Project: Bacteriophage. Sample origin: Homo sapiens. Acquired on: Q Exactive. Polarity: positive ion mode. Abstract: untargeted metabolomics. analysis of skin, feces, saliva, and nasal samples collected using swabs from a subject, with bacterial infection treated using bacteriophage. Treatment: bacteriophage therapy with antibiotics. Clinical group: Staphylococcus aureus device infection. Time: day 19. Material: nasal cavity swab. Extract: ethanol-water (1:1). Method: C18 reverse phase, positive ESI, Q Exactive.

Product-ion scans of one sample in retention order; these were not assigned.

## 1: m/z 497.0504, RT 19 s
[
98.973 / 21
136.929 / 21
154.939 / 28
158.996 / 42
170.994 / 69
172.950 / 55
177.005 / 24
189.007 / 44
196.952 / 114
214.963 / 358
219.018 / 30
226.960 / 87
232.970 / 39
237.028 / 31
238.953 / 28
244.971 / 128
256.971 / 71
274.974 / 91
298.973 / 26
316.987 / 999
334.996 / 754
358.012 / 51
497.054 / 21
]

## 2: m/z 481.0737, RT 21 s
[
155.019 / 43
173.029 / 46
180.974 / 38
185.029 / 45
198.986 / 338
203.040 / 32
216.998 / 72
221.050 / 29
224.991 / 22
228.990 / 70
240.995 / 110
259.000 / 107
282.997 / 57
301.008 / 999
316.984 / 21
319.019 / 355
342.035 / 26
]

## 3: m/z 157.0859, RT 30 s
[
55.018 / 83
55.055 / 70
56.965 / 101
57.034 / 45
67.055 / 50
69.034 / 73
69.070 / 235
71.049 / 127
79.054 / 43
83.049 / 132
83.086 / 92
87.044 / 60
93.070 / 94
95.049 / 69
97.028 / 999
97.065 / 792
99.044 / 180
111.044 / 216
111.080 / 754
115.075 / 92
115.964 / 59
121.029 / 46
125.003 / 88
125.023 / 420
139.039 / 109
139.075 / 671
140.034 / 104
157.084 / 615
]

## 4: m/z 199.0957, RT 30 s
[
71.049 / 71
79.054 / 75
83.049 / 66
85.028 / 47
93.070 / 187
95.049 / 217
97.065 / 123
99.044 / 208
107.049 / 43
107.085 / 98
109.065 / 134
111.044 / 78
111.080 / 205
113.059 / 53
117.070 / 43
121.065 / 129
123.044 / 40
125.060 / 45
127.075 / 46
135.080 / 335
139.039 / 45
139.075 / 430
153.055 / 70
153.091 / 241
163.076 / 198
181.050 / 76
181.086 / 638
199.095 / 999
]

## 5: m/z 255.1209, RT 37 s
[
81.034 / 81
95.049 / 69
109.028 / 76
123.080 / 76
137.060 / 85
149.060 / 132
165.089 / 53
166.952 / 55
172.942 / 64
177.055 / 138
237.073 / 76
237.113 / 104
255.121 / 999
]

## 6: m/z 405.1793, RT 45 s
[
64.983 / 43
96.885 / 40
199.064 / 298
217.074 / 626
227.060 / 164
235.086 / 72
245.069 / 999
263.081 / 112
341.163 / 97
359.174 / 115
361.359 / 45
]

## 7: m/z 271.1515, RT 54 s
[
82.076 / 53
225.043 / 78
243.054 / 90
253.103 / 77
271.151 / 999
]

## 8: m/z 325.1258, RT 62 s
[
67.896 / 57
92.909 / 54
95.870 / 50
117.065 / 64
125.943 / 59
208.000 / 73
219.863 / 64
221.801 / 53
307.151 / 88
325.125 / 999
]

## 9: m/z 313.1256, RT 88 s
[
86.062 / 105
136.921 / 103
151.039 / 186
176.225 / 97
313.125 / 999
]

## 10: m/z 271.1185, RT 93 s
[
75.086 / 25
84.960 / 282
99.033 / 30
102.970 / 62
112.939 / 33
206.146 / 32
228.113 / 104
243.017 / 37
271.119 / 999
]

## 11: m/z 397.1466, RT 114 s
[
56.996 / 47
176.876 / 60
234.087 / 157
235.094 / 84
397.144 / 999
]

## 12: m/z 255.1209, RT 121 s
[
56.956 / 49
84.960 / 59
109.065 / 68
111.045 / 64
111.080 / 86
120.043 / 54
135.080 / 78
149.096 / 62
173.097 / 73
177.091 / 101
180.975 / 58
208.783 / 65
237.112 / 160
255.121 / 999
]

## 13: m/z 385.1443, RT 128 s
[
161.909 / 30
205.165 / 31
305.072 / 33
327.700 / 35
367.168 / 42
367.209 / 49
385.142 / 999
]

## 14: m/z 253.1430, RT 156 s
[
81.070 / 106
95.049 / 138
95.086 / 108
97.065 / 108
99.044 / 186
107.085 / 89
109.065 / 235
111.080 / 122
113.059 / 86
119.086 / 88
121.064 / 209
123.080 / 111
125.096 / 114
133.101 / 104
135.080 / 170
147.080 / 86
147.117 / 102
149.096 / 101
175.075 / 89
175.111 / 185
189.127 / 130
193.122 / 199
207.138 / 138
217.086 / 145
217.122 / 296
235.096 / 168
235.132 / 263
253.141 / 999
]

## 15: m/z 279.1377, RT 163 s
[
71.049 / 51
81.070 / 57
95.049 / 66
99.044 / 58
107.049 / 72
107.086 / 42
109.065 / 139
111.080 / 70
121.065 / 41
131.049 / 101
131.085 / 46
132.057 / 55
135.080 / 67
145.101 / 42
173.096 / 50
175.112 / 39
183.080 / 40
199.076 / 65
211.075 / 127
219.083 / 71
223.075 / 134
225.092 / 111
233.096 / 52
233.116 / 39
237.091 / 426
251.108 / 98
261.128 / 273
279.142 / 999
]

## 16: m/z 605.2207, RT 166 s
[
185.042 / 136
189.052 / 336
309.092 / 74
442.161 / 127
443.167 / 216
545.600 / 69
605.217 / 999
]

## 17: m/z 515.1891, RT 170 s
[
59.931 / 55
98.089 / 56
112.940 / 58
137.060 / 161
147.044 / 74
149.060 / 171
151.039 / 231
167.070 / 76
177.055 / 447
271.095 / 90
273.112 / 110
515.187 / 999
]

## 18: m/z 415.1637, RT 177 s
[
189.044 / 21
227.059 / 274
245.070 / 999
263.080 / 617
268.086 / 36
415.164 / 307
]

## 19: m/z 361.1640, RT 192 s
[
81.070 / 131
95.086 / 123
99.044 / 178
107.086 / 115
109.065 / 132
119.086 / 122
121.065 / 132
123.080 / 154
125.060 / 123
125.096 / 118
131.086 / 111
135.080 / 106
145.101 / 109
149.096 / 142
151.075 / 197
161.060 / 186
161.096 / 138
163.075 / 137
163.112 / 123
165.091 / 143
167.071 / 423
179.070 / 118
181.086 / 627
189.091 / 531
225.091 / 110
257.116 / 105
285.113 / 241
361.162 / 999
]

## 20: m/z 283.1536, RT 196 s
[
57.034 / 72
67.055 / 84
79.054 / 87
81.070 / 136
83.086 / 63
93.070 / 226
95.049 / 85
95.086 / 306
97.065 / 71
99.044 / 163
107.049 / 210
107.086 / 247
108.053 / 62
109.065 / 86
109.101 / 69
119.085 / 116
121.064 / 59
121.101 / 182
125.059 / 72
135.117 / 583
139.075 / 77
145.101 / 316
163.112 / 958
181.122 / 184
223.130 / 59
227.128 / 999
265.142 / 191
283.152 / 808
]

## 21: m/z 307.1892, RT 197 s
[
71.049 / 46
81.070 / 41
95.049 / 44
95.085 / 49
97.065 / 35
99.044 / 120
105.070 / 39
107.086 / 54
109.065 / 61
119.085 / 41
121.065 / 42
121.101 / 45
123.081 / 69
125.060 / 40
125.096 / 44
135.081 / 54
137.096 / 43
145.101 / 38
149.096 / 70
151.075 / 42
153.091 / 38
161.096 / 47
163.112 / 65
207.099 / 36
271.169 / 49
289.143 / 46
289.180 / 98
307.188 / 999
]

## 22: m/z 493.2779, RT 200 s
[
71.049 / 611
97.065 / 746
99.044 / 469
105.070 / 392
107.086 / 496
109.065 / 767
119.086 / 551
123.081 / 770
125.059 / 425
125.096 / 999
137.096 / 459
145.102 / 444
149.096 / 439
151.113 / 491
153.091 / 485
155.106 / 632
177.090 / 391
347.003 / 398
]

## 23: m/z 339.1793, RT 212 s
[
71.049 / 178
81.070 / 215
93.070 / 193
95.049 / 191
95.085 / 169
99.044 / 260
99.080 / 153
107.086 / 256
109.065 / 360
111.080 / 155
121.102 / 186
123.081 / 198
125.096 / 270
127.112 / 265
151.111 / 147
153.091 / 381
155.107 / 283
163.112 / 210
165.091 / 165
169.086 / 159
175.112 / 159
181.122 / 136
203.065 / 159
303.161 / 161
303.194 / 212
307.096 / 196
321.169 / 153
339.178 / 999
]

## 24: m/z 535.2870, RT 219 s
[
65.962 / 278
71.049 / 289
107.085 / 762
111.129 / 290
123.081 / 302
125.096 / 849
127.112 / 342
135.080 / 412
141.091 / 354
147.081 / 401
149.058 / 312
163.112 / 509
251.126 / 834
265.140 / 370
268.869 / 364
319.188 / 999
379.209 / 652
419.201 / 675
470.143 / 338
477.277 / 412
517.310 / 398
]

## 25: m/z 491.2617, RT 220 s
[
59.049 / 59
69.034 / 46
81.070 / 52
95.049 / 59
95.085 / 65
99.044 / 98
107.085 / 86
109.064 / 79
109.101 / 48
119.085 / 85
123.005 / 48
123.080 / 82
125.096 / 126
127.111 / 86
133.102 / 71
135.080 / 120
137.097 / 65
147.116 / 55
163.112 / 72
183.103 / 60
236.075 / 53
335.184 / 103
491.258 / 999
]

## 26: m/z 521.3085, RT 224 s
[
75.895 / 49
81.070 / 86
83.049 / 99
93.070 / 90
95.049 / 127
97.065 / 111
107.086 / 156
109.065 / 65
109.101 / 113
119.085 / 67
121.101 / 81
123.081 / 67
125.096 / 171
127.112 / 130
133.101 / 75
135.080 / 113
137.095 / 66
143.107 / 72
147.116 / 74
149.095 / 60
155.106 / 77
163.111 / 130
189.127 / 60
221.080 / 63
277.811 / 65
300.360 / 57
368.231 / 63
521.312 / 999
]

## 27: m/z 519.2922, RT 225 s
[
71.049 / 64
93.070 / 109
95.049 / 70
99.044 / 67
101.059 / 57
107.086 / 135
109.065 / 123
109.101 / 69
111.080 / 58
121.101 / 77
123.080 / 93
125.096 / 163
127.112 / 63
131.085 / 73
133.101 / 82
143.107 / 100
149.096 / 74
157.072 / 65
189.126 / 64
235.094 / 58
519.290 / 999
]

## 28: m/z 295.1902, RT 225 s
[
67.055 / 343
71.049 / 465
81.070 / 526
93.070 / 580
95.049 / 372
95.085 / 665
99.044 / 836
99.080 / 529
107.086 / 590
109.065 / 430
109.101 / 452
119.086 / 330
121.101 / 522
123.080 / 441
125.060 / 352
125.096 / 712
127.075 / 506
127.111 / 461
133.101 / 371
135.080 / 333
153.091 / 446
155.106 / 342
167.107 / 329
209.117 / 714
259.170 / 370
277.180 / 727
277.216 / 488
295.189 / 999
]

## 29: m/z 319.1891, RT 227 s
[
71.049 / 43
81.070 / 47
85.065 / 43
95.049 / 59
95.085 / 71
97.065 / 39
99.080 / 51
105.070 / 45
107.086 / 75
109.065 / 58
119.086 / 44
125.096 / 53
127.076 / 42
127.112 / 46
131.085 / 43
133.101 / 66
135.081 / 51
145.101 / 46
147.117 / 48
149.096 / 79
151.111 / 39
153.091 / 44
161.096 / 70
163.075 / 40
163.111 / 55
301.179 / 132
301.212 / 49
319.188 / 999
]

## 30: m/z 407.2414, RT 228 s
[
81.070 / 81
83.049 / 64
93.070 / 76
95.049 / 71
95.086 / 86
97.065 / 69
99.044 / 75
107.086 / 95
109.065 / 77
109.101 / 50
111.081 / 57
119.086 / 45
121.065 / 79
121.101 / 55
123.081 / 110
125.096 / 116
127.075 / 56
131.086 / 47
135.081 / 79
149.096 / 97
153.090 / 47
155.107 / 46
163.112 / 42
175.113 / 51
265.141 / 95
389.190 / 42
389.234 / 54
407.246 / 999
]

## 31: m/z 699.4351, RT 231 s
[
229.075 / 114
247.086 / 63
269.107 / 106
287.116 / 39
333.175 / 53
351.184 / 112
369.195 / 999
387.206 / 283
410.222 / 24
]

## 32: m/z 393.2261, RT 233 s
[
71.050 / 169
85.065 / 115
93.070 / 135
95.086 / 167
99.044 / 261
107.086 / 149
109.065 / 187
109.101 / 133
111.080 / 115
121.101 / 156
123.080 / 228
125.060 / 122
125.096 / 245
127.112 / 247
133.101 / 126
135.080 / 183
139.075 / 133
145.101 / 133
147.117 / 115
149.096 / 167
153.091 / 126
155.107 / 136
163.111 / 195
205.122 / 196
223.133 / 120
375.215 / 127
375.255 / 144
393.224 / 999
]

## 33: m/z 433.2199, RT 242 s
[
69.034 / 50
81.070 / 45
83.049 / 42
93.070 / 58
95.049 / 64
95.086 / 73
99.044 / 123
107.086 / 67
109.065 / 47
109.101 / 46
119.086 / 69
123.080 / 77
125.096 / 127
135.080 / 83
145.101 / 42
147.117 / 50
149.096 / 52
151.076 / 42
163.112 / 44
165.091 / 44
167.107 / 64
183.102 / 42
205.122 / 43
233.117 / 46
277.142 / 46
317.172 / 74
415.247 / 60
433.217 / 999
]

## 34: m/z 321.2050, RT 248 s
[
55.055 / 42
67.054 / 44
71.050 / 45
81.070 / 68
85.065 / 40
93.070 / 52
95.085 / 54
99.044 / 64
99.080 / 63
107.086 / 87
109.065 / 61
109.101 / 69
119.085 / 74
121.101 / 63
123.081 / 74
125.060 / 46
125.096 / 83
127.112 / 52
135.081 / 72
137.060 / 42
147.116 / 53
149.096 / 84
151.111 / 44
153.091 / 72
155.107 / 46
165.127 / 48
303.195 / 137
321.204 / 999
]

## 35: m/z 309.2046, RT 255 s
[
71.049 / 70
71.086 / 82
79.054 / 60
81.070 / 86
93.070 / 91
95.049 / 65
95.086 / 106
97.065 / 63
99.044 / 102
99.080 / 91
105.069 / 62
107.085 / 114
109.065 / 73
119.085 / 63
121.101 / 68
123.080 / 80
125.096 / 85
137.096 / 83
147.117 / 66
149.096 / 61
163.111 / 76
165.089 / 76
193.122 / 65
205.123 / 63
223.132 / 80
273.184 / 107
291.195 / 346
309.203 / 999
]

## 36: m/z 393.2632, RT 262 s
[
71.049 / 202
93.070 / 248
97.065 / 165
99.044 / 599
99.080 / 174
107.086 / 264
109.065 / 346
119.086 / 167
121.101 / 170
125.096 / 451
127.112 / 272
135.081 / 193
137.096 / 159
145.101 / 176
147.117 / 157
149.096 / 233
155.107 / 212
163.112 / 238
165.127 / 225
181.122 / 166
183.138 / 228
187.111 / 178
193.122 / 209
205.122 / 999
221.154 / 159
223.133 / 897
375.256 / 330
393.269 / 599
]

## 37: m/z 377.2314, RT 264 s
[
69.070 / 135
71.049 / 129
81.070 / 131
85.065 / 131
93.070 / 133
95.085 / 157
99.044 / 161
105.070 / 111
107.086 / 169
109.101 / 115
111.080 / 123
121.101 / 175
123.080 / 108
125.060 / 139
125.096 / 183
127.112 / 212
133.102 / 101
147.117 / 102
149.096 / 105
155.107 / 134
159.116 / 103
209.117 / 164
209.153 / 103
261.146 / 239
319.187 / 110
359.219 / 119
359.259 / 107
377.230 / 999
]

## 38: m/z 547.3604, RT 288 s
[
67.055 / 61
83.086 / 71
89.060 / 139
95.086 / 74
99.044 / 77
107.086 / 86
111.080 / 75
123.081 / 73
125.060 / 69
125.096 / 78
231.100 / 68
273.005 / 82
347.220 / 73
431.278 / 160
547.366 / 999
]

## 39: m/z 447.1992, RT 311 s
[
81.070 / 25
89.060 / 25
95.086 / 42
107.086 / 34
121.101 / 30
131.085 / 25
133.085 / 22
135.118 / 20
151.076 / 21
157.101 / 25
191.108 / 22
211.201 / 21
305.171 / 31
331.188 / 72
365.144 / 42
383.158 / 49
400.257 / 21
401.167 / 467
419.177 / 999
424.181 / 23
437.190 / 197
442.196 / 42
]

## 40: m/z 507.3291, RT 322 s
[
57.070 / 90
69.071 / 80
71.050 / 124
71.086 / 111
83.086 / 86
89.060 / 101
93.070 / 101
95.085 / 87
97.101 / 109
107.086 / 175
119.085 / 121
121.101 / 75
127.112 / 102
133.086 / 143
133.101 / 96
135.117 / 89
147.117 / 93
149.096 / 89
151.112 / 132
163.112 / 120
165.127 / 78
189.111 / 83
211.094 / 131
236.210 / 72
319.225 / 147
371.164 / 144
415.265 / 81
507.332 / 999
]

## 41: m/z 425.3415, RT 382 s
[
57.070 / 742
69.070 / 497
71.086 / 789
81.070 / 393
83.086 / 273
85.101 / 646
95.085 / 460
97.101 / 273
105.070 / 292
133.101 / 273
135.117 / 275
143.086 / 313
145.101 / 437
147.117 / 264
157.101 / 407
159.117 / 329
161.132 / 286
183.117 / 387
185.132 / 543
197.132 / 337
199.148 / 528
211.148 / 276
213.164 / 411
225.164 / 300
239.179 / 675
285.185 / 529
379.336 / 659
425.345 / 999
]

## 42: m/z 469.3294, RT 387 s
[
68.042 / 47
69.070 / 61
71.086 / 71
81.070 / 91
84.955 / 46
89.060 / 83
95.085 / 143
97.065 / 135
107.085 / 59
109.101 / 88
121.101 / 114
123.116 / 74
137.132 / 76
167.032 / 70
233.153 / 55
313.274 / 131
423.326 / 65
451.323 / 72
469.324 / 999
]

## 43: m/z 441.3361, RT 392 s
[
69.070 / 89
81.070 / 84
83.086 / 59
85.101 / 39
95.086 / 127
105.070 / 60
107.085 / 57
109.101 / 104
119.086 / 52
121.101 / 122
123.117 / 53
133.101 / 59
135.080 / 52
135.117 / 82
137.132 / 45
149.132 / 60
159.117 / 61
161.132 / 52
177.165 / 52
187.148 / 39
191.179 / 72
203.179 / 42
217.159 / 53
285.186 / 133
353.286 / 71
380.273 / 40
405.315 / 57
423.326 / 999
]

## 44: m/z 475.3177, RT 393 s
[
57.070 / 127
79.053 / 62
91.904 / 65
95.086 / 66
107.085 / 71
109.101 / 92
113.882 / 58
138.975 / 66
163.148 / 73
173.131 / 71
187.133 / 116
219.161 / 65
362.259 / 140
363.172 / 121
376.415 / 75
475.324 / 999
]

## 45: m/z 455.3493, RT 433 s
[
189.016 / 48
202.127 / 24
301.141 / 68
302.143 / 125
413.266 / 118
414.269 / 999
455.353 / 98
]

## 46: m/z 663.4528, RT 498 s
[
57.034 / 36
57.070 / 313
59.050 / 136
147.116 / 32
251.049 / 26
307.111 / 26
327.078 / 342
383.141 / 571
439.203 / 699
495.266 / 999
551.329 / 496
607.392 / 203
629.208 / 25
]

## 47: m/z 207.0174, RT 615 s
[
115.964 / 999
116.972 / 49
133.975 / 420
156.991 / 71
165.991 / 88
184.001 / 156
]
